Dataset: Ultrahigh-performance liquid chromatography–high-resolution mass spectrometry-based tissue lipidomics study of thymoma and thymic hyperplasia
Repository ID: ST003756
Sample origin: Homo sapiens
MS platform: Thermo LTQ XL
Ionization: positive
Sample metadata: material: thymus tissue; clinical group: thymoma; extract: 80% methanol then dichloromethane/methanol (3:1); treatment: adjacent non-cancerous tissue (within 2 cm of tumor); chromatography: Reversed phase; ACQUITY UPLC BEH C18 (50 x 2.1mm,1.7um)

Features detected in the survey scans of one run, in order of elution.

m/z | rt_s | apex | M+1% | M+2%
638.605 | 464 | 1.1e4 | 45 | -
766.571 | 464 | 6.0e3 | - | -
682.361 | 464 | 3.3e3 | - | -
738.501 | 465 | 3.6e3 | 66 | -
762.524 | 467 | 8.4e3 | 45 | 25
710.569 | 468 | 9.0e3 | 49 | -
682.537 | 468 | 8.6e3 | - | -
426.311 | 468 | 4.2e3 | - | -
812.540 | 469 | 3.1e4 | 38 | -
600.517 | 469 | 3.6e3 | - | -
784.557 | 469 | 3.6e3 | - | -
600.496 | 470 | 1.7e4 | 44 | -
369.241 | 470 | 3.5e3 | - | -
810.598 | 471 | 4.4e4 | 44 | 10
746.567 | 471 | 3.8e4 | 42 | 10
692.556 | 471 | 7.6e3 | 55 | -
838.555 | 471 | 4.6e3 | - | -
425.303 | 471 | 3.8e3 | - | -
683.541 | 473 | 3.6e3 | - | -
775.601 | 474 | 2.4e4 | 24 | -
129.101 | 474 | 4.5e3 | - | -
797.600 | 474 | 3.7e3 | - | -
161.070 | 474 | 3.4e3 | - | -
796.581 | 475 | 1.8e4 | 56 | 12
568.648 | 476 | 5.3e3 | - | -
568.473 | 476 | 4.9e3 | - | -
774.598 | 477 | 6.9e4 | - | -
568.636 | 477 | 7.9e3 | 52 | -
740.543 | 478 | 2.6e4 | 47 | -
196.829 | 478 | 9.9e3 | - | -
880.586 | 478 | 4.8e3 | 49 | -
769.576 | 479 | 1.3e4 | 27 | -
569.546 | 479 | 1.2e4 | 22 | -
610.161 | 479 | 7.5e3 | 62 | -
142.143 | 479 | 7.1e3 | - | -
198.717 | 479 | 6.6e3 | - | -
668.596 | 479 | 5.4e3 | 47 | -
610.153 | 479 | 4.8e3 | - | -
610.230 | 479 | 4.2e3 | - | -
794.856 | 479 | 4.1e3 | - | -
610.136 | 479 | 3.8e3 | - | -
429.341 | 479 | 3.8e3 | - | -
611.159 | 479 | 3.6e3 | - | -
800.612 | 480 | 8.1e3 | 67 | -
611.204 | 480 | 4.9e3 | - | -
638.212 | 481 | 1.1e4 | - | -
661.640 | 481 | 1.0e4 | 24 | -
568.465 | 481 | 4.4e3 | - | -
568.618 | 482 | 1.0e4 | - | -
568.650 | 483 | 3.7e3 | - | -
117.138 | 484 | 6.6e4 | - | -
198.715 | 484 | 5.6e3 | - | -
639.214 | 484 | 5.0e3 | - | -
836.613 | 484 | 4.5e3 | - | -
719.575 | 484 | 4.0e3 | - | -
522.595 | 485 | 1.3e4 | - | -
502.290 | 486 | 4.7e3 | - | -
756.551 | 487 | 2.8e4 | 41 | -
742.571 | 488 | 2.1e4 | 46 | -
141.113 | 488 | 1.9e4 | - | -
766.534 | 488 | 7.7e3 | - | -
837.616 | 488 | 3.4e3 | - | -
117.138 | 489 | 7.0e4 | - | -
660.637 | 489 | 1.9e4 | - | -
782.566 | 489 | 1.2e4 | 49 | -
718.571 | 489 | 8.1e3 | - | -
116.106 | 490 | 9.0e3 | - | -
198.719 | 491 | 4.7e3 | - | -
660.553 | 491 | 3.4e3 | - | -
194.117 | 492 | 1.0e4 | - | -
810.521 | 492 | 3.3e3 | - | -
324.216 | 493 | 2.9e4 | 14 | -
109.075 | 495 | 8.7e3 | - | -
143.154 | 496 | 8.9e3 | - | -
522.521 | 499 | 6.5e3 | 29 | -
798.596 | 499 | 4.0e3 | - | -
158.963 | 500 | 3.7e3 | - | -
724.524 | 501 | 9.8e3 | 41 | -
523.598 | 501 | 5.5e3 | - | -
810.598 | 502 | 5.6e4 | 44 | -
152.070 | 503 | 4.6e3 | - | -
835.601 | 504 | 5.2e4 | 22 | -
820.617 | 504 | 4.9e3 | 59 | -
794.876 | 504 | 4.0e3 | - | -
709.449 | 504 | 3.7e3 | - | -
709.471 | 505 | 4.5e3 | - | -
268.299 | 505 | 3.9e3 | - | -
779.581 | 506 | 6.8e3 | - | -
766.579 | 506 | 6.2e3 | - | -
223.148 | 506 | 4.8e3 | - | -
152.553 | 506 | 4.0e3 | - | -
709.493 | 507 | 1.8e4 | - | -
807.612 | 507 | 1.5e4 | 54 | -
196.827 | 507 | 1.3e4 | - | -
608.376 | 507 | 7.6e3 | 32 | -
735.527 | 507 | 6.5e3 | - | -
680.556 | 507 | 4.3e3 | - | -
127.086 | 507 | 3.6e3 | - | -
708.467 | 508 | 1.0e4 | - | -
680.439 | 508 | 9.5e3 | - | -
